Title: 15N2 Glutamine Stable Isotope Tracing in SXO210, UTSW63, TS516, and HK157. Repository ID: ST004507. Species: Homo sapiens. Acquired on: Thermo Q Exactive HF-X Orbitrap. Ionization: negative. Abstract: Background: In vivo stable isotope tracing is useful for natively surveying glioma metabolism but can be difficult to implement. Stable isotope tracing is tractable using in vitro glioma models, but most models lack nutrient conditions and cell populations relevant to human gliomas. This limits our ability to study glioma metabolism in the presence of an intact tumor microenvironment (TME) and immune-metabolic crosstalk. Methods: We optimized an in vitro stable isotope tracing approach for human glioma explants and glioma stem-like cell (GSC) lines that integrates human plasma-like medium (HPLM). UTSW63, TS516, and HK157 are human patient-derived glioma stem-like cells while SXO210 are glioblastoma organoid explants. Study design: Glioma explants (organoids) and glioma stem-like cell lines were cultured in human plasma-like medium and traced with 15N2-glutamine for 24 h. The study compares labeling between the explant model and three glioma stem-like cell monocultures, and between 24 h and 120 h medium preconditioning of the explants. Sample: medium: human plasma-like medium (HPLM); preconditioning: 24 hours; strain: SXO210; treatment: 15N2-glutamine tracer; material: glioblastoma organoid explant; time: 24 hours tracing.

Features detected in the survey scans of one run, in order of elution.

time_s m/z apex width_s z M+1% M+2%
756 143.107 1.0e5 18 - - -
756 160.949 9.2e4 14 - - -
756 91.030 4.4e4 7 - - -
756 116.072 4.3e4 7 - - -
763 310.914 4.9e4 19 - - -
764 292.891 1.4e5 7 - - -
764 136.891 1.4e5 7 - - -
764 370.868 9.1e4 5 - - -
764 326.187 5.4e4 9 - - -
764 185.154 4.2e4 14 - - -
766 83.025 2.7e5 6 - - -
766 106.041 2.3e5 8 - - -
766 166.062 9.0e4 7 - - -
766 147.030 5.7e4 9 - - -
766 116.952 4.4e4 13 - - -
766 84.009 4.1e4 8 - - -
768 194.909 1.9e5 12 - - -
769 302.890 5.5e4 8 - - -
769 199.134 4.0e4 18 - - -
770 73.029 4.0e5 63 - - -
770 113.061 4.4e4 28 - - -
771 232.924 5.3e5 110 - - -
771 171.102 2.1e5 24 - - -
771 184.984 2.0e5 44 - - -
771 178.972 1.3e5 29 - - -
771 129.019 1.3e5 20 - - -
771 140.986 6.8e4 12 - - -
771 356.898 6.7e4 64 - - -
771 163.004 5.8e4 17 - - -
771 78.919 5.6e4 56 - - -
771 167.058 5.4e4 22 - - -
771 225.062 4.2e4 7 - - -
771 274.887 4.1e4 17 - - -
772 75.009 5.1e5 14 - - -
772 232.979 5.0e5 20 - - -
772 77.040 3.5e5 6 - - -
772 125.900 3.3e5 5 - - -
772 90.010 2.9e5 5 - - -
772 161.045 2.5e5 6 - - -
772 120.035 2.1e5 21 - - -
772 274.880 2.1e5 5 - - -
772 416.962 1.9e5 9 - - -
772 72.993 1.8e5 22 - - -
772 310.902 1.3e5 8 - - -
772 276.931 1.3e5 90 - - -
772 309.171 1.2e5 19 - - -
772 181.014 1.1e5 19 - - -
772 98.967 9.9e4 21 - - -
772 103.040 9.8e4 13 - - -
772 112.052 9.7e4 28 - - -
772 170.997 8.9e4 15 - - -
772 194.855 8.5e4 10 - - -
772 155.947 7.6e4 20 - - -
772 197.958 6.8e4 8 - - -
772 147.029 6.7e4 5 - - -
772 133.014 6.6e4 24 - - -
772 195.909 6.6e4 19 - - -
772 164.462 6.2e4 12 - - -
772 138.987 5.9e4 15 - - -
772 174.962 5.5e4 16 - - -
772 164.035 5.5e4 13 - - -
772 165.579 5.2e4 14 - - -
772 77.835 5.0e4 15 - - -
772 77.880 5.0e4 34 - - -
772 290.893 4.3e4 13 - - -
772 146.046 4.3e4 8 - - -
772 143.915 4.0e4 22 - - -
772 282.207 3.9e4 8 - - -
775 225.281 2.1e5 12 - - -
775 114.056 7.3e4 23 - - -
776 155.004 2.3e5 24 - - -
776 165.010 2.1e5 7 - - -
776 165.029 1.8e5 7 - - -
776 187.001 1.4e5 53 - - -
776 135.971 1.0e5 9 - - -
776 123.036 1.0e5 9 - - -
776 288.909 8.8e4 6 - - -
776 257.924 6.9e4 15 - - -
776 121.036 6.0e4 10 - - -
776 71.014 5.9e4 28 - - -
776 209.934 5.2e4 13 - - -
776 139.975 5.2e4 10 - - -
776 128.037 4.8e4 16 - - -
776 352.105 4.7e4 17 - - -
776 255.238 4.1e4 20 - - -
776 116.952 3.8e4 10 - - -
777 93.034 5.2e5 9 - - -
777 94.993 2.6e5 15 - - -
777 77.040 2.4e5 5 - - -
777 336.898 1.7e5 19 - - -
777 157.087 1.6e5 8 - - -
777 76.970 1.6e5 9 - - -
777 119.059 1.3e5 15 - - -
777 174.947 8.8e4 9 - - -
777 80.012 6.1e4 17 - - -
777 286.916 5.3e4 51 - - -
777 339.928 5.0e4 5 - - -
777 156.030 4.6e4 7 - - -
778 121.033 1.4e5 7 - - -
778 99.009 1.2e5 8 - - -
778 99.926 5.5e4 49 - - -
778 233.155 5.2e4 43 - - -
779 164.978 4.9e5 7 - - -
779 119.037 1.3e5 16 - - -
779 185.118 8.1e4 17 - - -
779 79.957 7.3e4 22 - - -
779 418.901 5.3e4 10 - - -
779 187.097 5.1e4 35 - - -
779 238.870 5.1e4 20 - - -
780 165.016 5.1e5 6 - - -
780 105.019 1.3e5 60 - - -
780 126.019 8.2e4 16 - - -
780 234.976 7.3e4 17 - - -
780 271.105 7.2e4 103 - - -
780 154.014 5.3e4 48 - - -
782 77.040 3.3e5 7 - - -
782 165.005 1.5e5 7 - - -
782 121.038 1.0e5 16 - - -
782 171.066 7.2e4 24 - - -
782 470.895 5.9e4 13 - - -
782 237.091 4.7e4 50 - - -
782 139.015 4.5e4 17 - - -
783 320.062 4.7e4 15 - - -
784 74.025 3.8e5 60 - - -
785 165.001 1.4e5 10 - - -
785 194.910 9.3e4 12 - - -
785 173.082 5.6e4 21 - - -
785 80.917 5.3e4 20 - - -
785 224.165 4.8e4 42 - - -
786 157.123 3.4e5 112 - - -
786 256.236 3.0e5 19 - - -
786 212.075 1.3e5 44 - - -
786 269.004 1.1e5 9 - - -
786 124.004 8.5e4 8 - - -
786 240.871 7.6e4 30 - - -
786 156.944 5.4e4 14 - - -
786 87.020 5.1e4 39 - - -
786 248.057 4.8e4 9 - - -
786 260.976 4.0e4 8 - - -
787 165.057 5.8e5 8 - - -
788 121.054 4.5e5 22 - - -
788 165.003 3.1e5 6 - - -
788 165.007 2.6e5 8 - - -
788 122.025 2.5e5 124 - - -
788 165.038 2.2e5 6 - - -
788 147.946 1.6e5 9 - - -
788 123.034 1.1e5 54 - - -
788 115.004 1.0e5 30 - - -
788 100.004 9.0e4 25 - - -
788 258.975 8.1e4 7 - - -
788 291.083 6.9e4 14 - - -
788 118.051 6.8e4 21 - - -
788 156.066 6.3e4 20 - - -
788 136.040 6.2e4 6 - - -
788 113.061 5.6e4 25 - - -
788 138.987 4.4e4 7 - - -
788 337.898 4.2e4 7 - - -
788 96.987 4.0e4 22 - - -
788 241.144 4.0e4 8 - - -
790 173.957 3.3e5 109 - - -
790 146.025 2.4e5 34 - - -
790 165.031 2.3e5 14 - - -
790 311.169 2.1e5 34 1 29 -
790 286.912 1.1e5 46 - - -
790 121.039 9.4e4 8 - - -
790 328.984 5.1e4 41 - - -
790 87.010 4.0e4 16 - - -
791 196.976 8.4e4 8 - - -
791 194.909 6.7e4 9 - - -
791 146.046 4.2e4 9 - - -
792 327.181 7.9e4 47 - - -
794 100.985 2.2e5 20 - - -
794 99.009 1.3e5 13 - - -
794 408.891 4.8e4 14 - - -
794 131.071 3.9e4 31 - - -
795 77.040 2.2e5 10 - - -
795 156.998 1.8e5 103 - - -
795 111.009 1.1e5 62 - - -
795 330.034 8.2e4 99 - - -
795 168.989 7.7e4 45 - - -
795 147.030 7.2e4 10 - - -
795 286.974 6.6e4 64 - - -
795 128.037 4.7e4 9 - - -
795 99.045 4.5e4 10 - - -
797 126.017 3.9e5 109 - - -
797 165.001 1.8e5 6 - - -
797 144.975 1.8e5 28 - - -
797 125.899 1.7e5 16 - - -
797 298.931 5.3e4 62 - - -
797 164.148 5.1e4 80 - - -
797 109.942 4.9e4 14 - - -
797 262.976 4.2e4 28 - - -
798 165.010 2.0e5 12 - - -
798 142.020 1.7e5 80 - - -
798 165.029 1.5e5 8 - - -
798 141.019 8.3e4 16 - - -
798 99.020 6.7e4 24 - - -
798 116.072 5.8e4 83 - - -
798 164.035 5.6e4 29 - - -
798 184.938 4.9e4 62 - - -
